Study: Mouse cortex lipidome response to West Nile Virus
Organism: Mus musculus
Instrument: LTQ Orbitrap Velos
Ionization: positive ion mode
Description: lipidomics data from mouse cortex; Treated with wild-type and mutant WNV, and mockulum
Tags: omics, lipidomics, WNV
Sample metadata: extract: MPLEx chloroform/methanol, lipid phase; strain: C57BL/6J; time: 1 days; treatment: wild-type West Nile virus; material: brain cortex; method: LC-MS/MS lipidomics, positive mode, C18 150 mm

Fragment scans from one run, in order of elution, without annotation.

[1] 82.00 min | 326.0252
(266.9888,100) (266.0048,41) (224.9781,40) (223.9773,6) (233.0358,2).

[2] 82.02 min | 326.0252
(265.9580,100) (267.0787,33) (308.1518,27) (309.1282,11) (307.2521,10) (290.3025,8) (289.3187,5) (238.1631,4) (233.2213,4) (234.2601,4) (212.0214,4) (298.0666,4) (223.1691,3) (151.1181,3) (179.1098,3) (180.0543,3) (237.1541,3) (203.1184,3).

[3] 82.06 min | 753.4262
(694.5402,100) (392.2368,56) (735.5638,40) (655.7074,34) (364.2982,32) (709.6553,27) (393.3411,26) (734.5378,26) (379.4100,25) (361.3527,23) (693.6075,19) (695.5471,17) (365.2586,17) (390.3124,16) (717.6985,14) (736.4235,11) (710.5605,11) (389.2974,9).

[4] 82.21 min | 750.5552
(609.5789,100) (390.3528,75) (707.5347,43) (732.7971,42) (364.2554,34) (365.3557,32) (691.9114,27) (733.6035,26) (665.4303,24) (732.1344,22) (361.2379,20) (689.9314,19) (386.2780,18) (652.7333,16) (692.6991,15) (387.2552,13) (690.7000,12) (366.2995,12).

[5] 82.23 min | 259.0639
(241.1618,100) (217.0452,81) (213.0623,56) (242.0055,55) (240.1844,21) (175.1492,19) (199.1853,19) (156.9370,19) (227.0594,16) (174.1682,13) (231.0307,12) (185.0309,12) (129.0151,11) (177.1053,10) (230.1317,10) (117.1256,10) (131.0537,9) (251.0234,9).

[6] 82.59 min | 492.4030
(447.3065,100) (492.4100,30) (474.3909,14) (270.2129,9) (432.1457,7) (475.3534,4) (410.0096,3) (448.1790,3) (434.2277,3) (403.9084,2) (360.2576,2) (407.0175,2).

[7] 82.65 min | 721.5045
(703.6498,100) (661.6511,62) (636.6083,56) (580.5677,55) (702.8210,48) (660.7966,37) (595.3591,37) (606.4205,36) (623.5665,36) (533.5363,33) (639.3312,29) (704.5129,28) (712.5001,25) (184.0622,25) (635.5999,24) (601.4060,22) (667.9960,22) (663.2189,20).

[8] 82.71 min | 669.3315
(295.2425,100) (651.7180,86) (652.4684,80) (283.2808,63) (311.1876,53) (609.2766,46) (611.2934,35) (312.3296,34) (339.9832,28) (571.5012,28) (584.1705,23) (650.7243,20) (587.1397,18) (413.2256,17) (610.3884,16) (284.2492,15) (485.0878,13) (601.5579,13).

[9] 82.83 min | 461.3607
(443.3607,100) (289.1509,39) (303.2281,31) (141.1336,30) (401.2032,28) (155.0640,18) (444.3561,16) (419.3296,15) (373.3792,15) (376.0481,14) (405.3325,13) (403.2693,13) (329.1153,12) (379.2361,11) (387.1904,11) (425.3064,10) (269.2225,9) (181.0569,9).

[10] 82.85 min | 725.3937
(627.5541,100) (707.5420,27) (351.3901,27) (708.3622,27) (605.5483,16) (364.2759,14) (626.6842,13) (681.4272,13) (706.4829,8) (666.5398,8) (682.4796,7) (365.2347,7) (333.3252,6) (680.7908,6) (689.1831,6) (387.2482,6) (665.4442,6) (595.3339,5).

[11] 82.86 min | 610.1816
(355.0690,100) (221.0839,25) (285.0092,23) (299.0608,17) (149.0445,15) (281.0504,13) (283.2624,13) (239.0941,12) (400.9837,12) (415.0357,8) (418.9942,7) (344.9746,3) (311.2944,3) (266.9980,2).

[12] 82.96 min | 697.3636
(599.5700,100) (323.2494,32) (311.2298,30) (680.4514,30) (679.8041,21) (678.8781,17) (577.5439,17) (340.0829,9) (612.4440,9) (639.0382,8) (637.4487,8) (615.2673,7) (535.6771,6) (651.0853,6) (567.4999,5) (609.2010,5) (653.4873,5) (623.5378,4).

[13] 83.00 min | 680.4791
(662.4938,100) (624.4638,48) (663.5147,44) (620.5083,25) (595.2125,18) (622.3038,17) (644.4794,12) (606.6418,11) (603.5500,10) (636.3716,9) (592.6230,8) (619.5594,8) (283.1035,7) (591.3566,6) (652.1134,6) (537.2261,6) (573.9627,6) (512.0179,6).

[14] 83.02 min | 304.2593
(287.1421,100) (286.1964,78) (261.1489,20) (219.0620,15) (244.1989,14) (277.1400,13) (97.0099,13) (197.1757,10) (245.1954,10) (241.2097,9) (263.1300,9) (261.8584,7) (242.2991,6) (194.1823,6) (98.9229,5) (128.0952,4) (259.3170,4) (258.1010,4).

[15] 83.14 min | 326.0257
(265.9561,100) (308.2684,39) (267.0817,35) (309.2855,14) (307.2167,11) (280.2553,6) (238.1313,6) (268.1340,6) (294.2824,6) (284.1674,6) (180.1058,5) (291.0836,5) (197.2123,5) (244.0497,5) (290.1870,5) (251.1817,4) (252.2342,4) (125.1660,4).

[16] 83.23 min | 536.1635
(299.0608,100) (281.0503,71) (415.0353,55) (149.0444,44) (359.0272,16) (344.9748,14) (221.0833,11) (223.0627,11) (341.0171,10) (167.0550,10) (503.1061,8) (476.8727,5) (417.8528,5) (239.0939,4) (225.0420,3) (297.0823,3) (326.9620,2) (207.9630,2).

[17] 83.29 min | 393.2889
(375.2342,100) (333.0897,41) (310.9952,36) (279.9619,31) (287.1072,27) (305.2331,25) (349.0800,24) (140.9195,19) (149.1261,19) (319.1996,19) (282.9489,16) (334.8557,15) (222.0782,14) (357.3324,13) (308.1112,13) (249.0758,13) (281.0412,12) (351.3908,12).

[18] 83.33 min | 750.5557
(390.2816,100) (609.5601,90) (732.6163,69) (364.1826,45) (707.5403,37) (731.9397,25) (690.1149,23) (652.5245,22) (365.3551,21) (665.3966,20) (705.6683,20) (692.6194,17) (691.9055,15) (733.6129,15) (676.5332,11) (690.7522,11) (675.5693,11) (651.4175,10).

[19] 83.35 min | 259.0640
(241.1808,100) (216.9699,77) (213.0622,59) (199.0384,48) (240.2228,30) (157.0031,28) (198.1384,28) (242.1075,25) (231.0734,21) (215.1292,21) (163.0268,16) (203.1057,15) (200.1060,14) (183.0583,14) (185.1421,14) (200.9742,10) (206.9656,10) (96.9871,9).

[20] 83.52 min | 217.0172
(157.0791,100) (199.1385,100) (155.1053,43) (173.0671,36) (175.0547,31) (161.1481,28) (181.0480,13) (115.0375,13) (158.1125,11) (189.0407,5) (200.0777,3).

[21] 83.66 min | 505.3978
(487.4003,100) (445.3944,35) (488.4113,30) (423.2289,16) (411.2839,15) (421.0821,14) (377.3373,14) (444.3991,13) (403.4535,11) (469.4153,11) (447.3391,11) (478.4814,9) (391.3522,9) (448.5496,9) (489.2724,9) (496.8447,8) (417.4395,7) (283.1297,7).

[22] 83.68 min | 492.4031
(447.2574,100) (492.4068,34) (474.2881,20) (270.2274,10) (475.3397,8) (432.2462,7) (433.2156,5) (407.0653,3) (410.2022,3) (430.3266,2) (404.2019,2) (456.8985,2).

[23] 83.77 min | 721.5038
(661.4810,100) (703.5389,74) (580.5477,50) (636.4452,46) (704.3746,43) (635.7006,42) (623.6332,37) (685.5875,29) (642.6572,28) (639.1160,27) (575.7218,26) (614.9392,26) (691.4242,21) (184.0580,18) (606.5916,18) (517.3562,18) (505.4016,18) (647.4546,17).

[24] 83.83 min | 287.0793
(177.0560,100) (269.2224,41) (241.2135,12) (104.9779,10) (227.1325,10) (270.2255,8) (222.9416,6) (245.1298,6) (259.1420,5) (204.9942,5) (229.0773,5) (155.1046,4) (231.1722,4) (169.0882,4) (199.2068,4) (213.2067,3) (211.0612,3) (208.1951,3).

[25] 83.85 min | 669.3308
(652.3712,100) (651.4825,88) (283.2962,88) (311.2570,70) (295.3628,62) (609.2132,59) (339.9598,44) (650.6432,32) (595.3417,31) (277.2660,25) (581.4705,24) (610.8896,24) (571.6385,22) (627.0374,22) (609.8629,20) (495.3823,19) (583.7778,19) (587.2222,18).

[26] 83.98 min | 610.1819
(355.0688,100) (221.0836,30) (285.0086,27) (149.0444,17) (299.0607,16) (239.0938,14) (281.0504,13) (400.9829,11) (283.2622,11) (415.0349,10) (418.9929,5) (167.0541,4) (344.9736,4) (266.9955,4) (225.0436,3) (311.2916,2).

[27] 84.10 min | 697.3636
(599.4929,100) (311.2794,42) (323.3605,39) (679.7132,32) (680.4903,31) (678.5881,24) (577.4272,13) (312.3797,9) (612.2675,9) (340.0804,8) (636.9948,7) (305.2926,7) (509.3347,6) (639.2958,6) (653.5646,5) (609.3316,4) (641.4514,4) (654.8763,4).

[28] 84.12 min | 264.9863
(247.2627,100) (246.2344,13) (163.1563,9) (229.0737,8) (177.2115,8) (165.1928,6) (135.0727,5) (125.1637,5) (167.1291,4) (207.1674,4) (111.1074,4) (206.1876,4) (219.2459,4) (222.1746,3) (204.0442,3) (248.3020,3) (195.2145,3) (151.0396,3).

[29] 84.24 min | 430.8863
(320.8781,100) (318.9115,51) (208.8884,10) (413.3110,5) (311.2427,5) (211.0120,5) (348.9738,2).

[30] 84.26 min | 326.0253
(265.9828,100) (266.9518,47) (308.2147,33) (243.9189,13) (307.2070,11) (268.0980,8) (309.1840,7) (290.2691,6) (298.2881,6) (269.2288,5) (293.3073,5) (212.0390,5) (241.2021,4) (194.1882,4) (238.1879,4) (280.0548,3) (182.1688,3) (83.1086,3).
